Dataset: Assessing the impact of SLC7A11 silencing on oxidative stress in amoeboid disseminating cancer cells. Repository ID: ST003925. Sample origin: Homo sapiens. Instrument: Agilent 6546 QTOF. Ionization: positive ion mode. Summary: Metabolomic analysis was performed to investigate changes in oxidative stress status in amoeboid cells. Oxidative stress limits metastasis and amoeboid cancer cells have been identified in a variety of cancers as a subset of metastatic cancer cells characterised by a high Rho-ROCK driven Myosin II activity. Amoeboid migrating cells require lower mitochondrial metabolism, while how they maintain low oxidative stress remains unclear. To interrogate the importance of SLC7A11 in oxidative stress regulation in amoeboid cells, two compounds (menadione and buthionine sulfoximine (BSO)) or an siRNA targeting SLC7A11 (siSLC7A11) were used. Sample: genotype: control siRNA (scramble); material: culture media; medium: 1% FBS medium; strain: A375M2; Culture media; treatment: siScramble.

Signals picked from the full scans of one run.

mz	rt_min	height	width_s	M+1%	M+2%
104.048	7.89	2.1e4	12	-	-
518.209	7.89	2.0e4	9	49	28
353.132	7.89	1.9e4	10	38	-
401.976	7.89	1.6e4	11	-	-
364.016	7.89	1.4e4	12	27	-
106.064	7.89	1.2e4	11	-	-
391.091	7.89	1.2e4	10	-	-
556.166	7.89	9.5e3	9	44	-
531.083	7.89	9.4e3	10	40	-
190.016	7.89	7.4e3	12	-	-
417.941	7.89	6.7e3	11	-	-
210.048	7.91	2.6e4	5	-	-
101.038	7.91	2.5e4	12	-	-
358.116	7.91	2.1e4	8	-	-
117.056	7.91	2.1e4	12	-	-
283.070	7.91	1.4e4	4	30	-
204.040	7.91	1.3e4	5	-	-
567.051	7.91	1.1e4	10	-	-
353.144	7.91	8.7e3	4	-	-
242.915	7.91	8.5e3	13	-	-
234.059	7.91	8.2e3	12	-	-
423.958	7.91	7.7e3	5	-	-
250.036	7.91	7.5e3	11	-	-
397.109	7.91	7.5e3	5	-	-
545.071	7.91	7.4e3	11	-	-
192.032	7.91	6.2e3	11	-	-
375.114	7.91	6.2e3	9	-	-
396.895	7.91	6.1e3	9	-	-
423.140	7.93	4.7e4	4	-	-
198.951	7.93	2.6e4	20	-	-
220.933	7.93	2.0e4	15	-	-
407.163	7.93	1.7e4	4	-	-
445.122	7.93	8.6e3	3	-	-
548.186	7.93	6.8e3	8	-	-
258.071	7.94	4.0e4	5	-	-
483.188	7.94	2.5e4	4	-	-
456.006	7.94	1.9e4	5	-	-
224.087	7.94	1.7e4	5	-	-
142.085	7.94	1.6e4	6	-	-
116.033	7.94	1.5e4	4	-	-
